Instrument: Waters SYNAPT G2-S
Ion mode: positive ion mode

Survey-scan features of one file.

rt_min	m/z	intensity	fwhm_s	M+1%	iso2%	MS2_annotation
3.72	229.122	6.4e3	13	-	-
3.72	215.106	6.1e3	17	-	-
3.72	211.112	6.0e3	13	-	-
3.72	165.070	5.5e3	20	-	-
3.72	243.138	4.8e3	29	-	-
3.72	144.093	4.6e3	12	-	-
3.78	383.130	4.7e4	17	-	-
3.78	417.114	2.7e4	20	20	-
3.78	259.094	2.3e4	17	13	-
3.78	349.127	1.3e4	20	-	-
3.78	481.129	8.3e3	29	-	-
3.78	274.201	8.2e3	25	-	-
3.78	430.170	7.3e3	17	-	-
3.78	207.101	6.1e3	17	-	-
3.78	473.197	5.9e3	20	-	-
3.78	407.167	5.7e3	41	26	-
3.78	387.162	4.8e3	20	-	-
3.86	433.109	2.0e4	29	20	-
3.86	233.116	1.2e4	29	-	-
3.86	171.080	1.2e4	17	-	-
3.86	189.091	7.7e3	29	-	-
3.86	251.127	7.4e3	20	-	-
3.86	217.086	6.9e3	29	-	-
3.92	452.075	7.6e3	17	32	-
3.92	841.284	7.4e3	17	44	-
3.92	425.142	4.9e3	32	-	-
4.00	421.146	1.5e6	16	18	-
4.00	159.117	7.8e5	16	10	-
4.00	205.122	5.2e5	16	11	2
4.00	245.115	3.4e5	16	11	-
4.00	117.070	2.6e5	16	8	-
4.00	163.076	2.5e5	16	9	-
4.00	381.153	2.0e5	16	18	3
4.00	416.190	1.5e5	16	18	-	C19H30NO9+
4.00	177.127	6.4e4	16	12	-
4.00	107.049	5.6e4	16	-	-
4.00	147.081	5.1e4	16	-	-
4.00	617.215	5.1e4	12	62	-
4.00	115.054	5.0e4	16	-	-
4.00	131.086	4.8e4	16	10	-
4.00	317.138	4.7e4	16	19	-
4.00	129.070	4.1e4	16	-	-
4.00	299.127	3.8e4	16	20	-
4.00	177.091	3.8e4	16	-	-
4.00	418.137	2.9e4	12	45	-
4.00	119.086	2.7e4	16	-	-
4.00	128.062	2.7e4	16	-	-
4.00	459.196	2.3e4	16	-	-
4.00	819.301	2.1e4	24	39	-
4.00	183.117	2.0e4	16	-	-
4.00	187.112	1.9e4	16	-	-
4.00	335.148	1.5e4	16	-	-
4.00	597.177	1.4e4	12	-	-
4.00	201.127	1.3e4	16	-	-
4.00	624.205	1.3e4	20	-	-
4.00	797.321	1.2e4	20	-	-
4.00	169.101	1.2e4	16	-	-
4.00	399.164	1.1e4	16	20	-
4.00	263.106	1.0e4	12	-	-
4.00	105.070	1.0e4	16	-	-
4.00	116.060	1.0e4	16	-	-
4.00	157.102	9.9e3	16	-	-
4.00	439.121	9.0e3	29	-	-
4.00	144.093	9.0e3	16	-	-
4.00	130.076	8.5e3	16	-	-
4.00	409.132	8.3e3	12	39	-
4.00	255.137	7.9e3	20	-	-
4.00	235.112	7.5e3	24	-	-
4.00	155.085	6.8e3	20	-	-
4.00	145.065	6.8e3	16	-	-
4.00	135.081	6.7e3	16	-	-
4.00	141.070	6.6e3	16	-	-
4.00	225.127	5.7e3	20	-	-
4.00	261.079	5.7e3	12	-	-
4.00	289.143	5.5e3	20	-	-
4.00	181.101	5.4e3	12	-	-
4.00	823.283	5.3e3	20	84	-
4.00	247.132	5.2e3	20	-	-
4.00	195.117	5.0e3	20	-	-
4.00	223.111	4.7e3	20	-	-
4.06	833.281	2.6e4	17	40	-
4.12	435.125	1.3e6	16	17	8
4.12	395.133	1.1e6	16	18	3
4.12	191.107	7.4e5	16	11	1	C12H15O2+
4.12	847.261	3.3e5	16	37	4
4.12	377.122	1.4e5	16	19	-
4.12	359.112	1.0e5	16	20	-
4.12	145.101	6.8e4	16	11	-	C11H13+
4.12	495.183	5.5e4	20	-	-
4.12	331.117	3.8e4	16	18	-
4.12	213.091	3.2e4	12	-	-
4.12	509.162	3.0e4	37	-	-
4.12	303.122	2.9e4	16	17	-
4.12	349.128	2.4e4	16	23	-
4.12	417.115	2.0e4	12	-	-
4.12	313.107	1.7e4	16	18	-
4.12	317.069	1.2e4	16	16	-
4.12	844.251	1.1e4	25	80	-
4.12	341.101	1.1e4	16	-	-
4.12	473.175	1.1e4	16	-	-
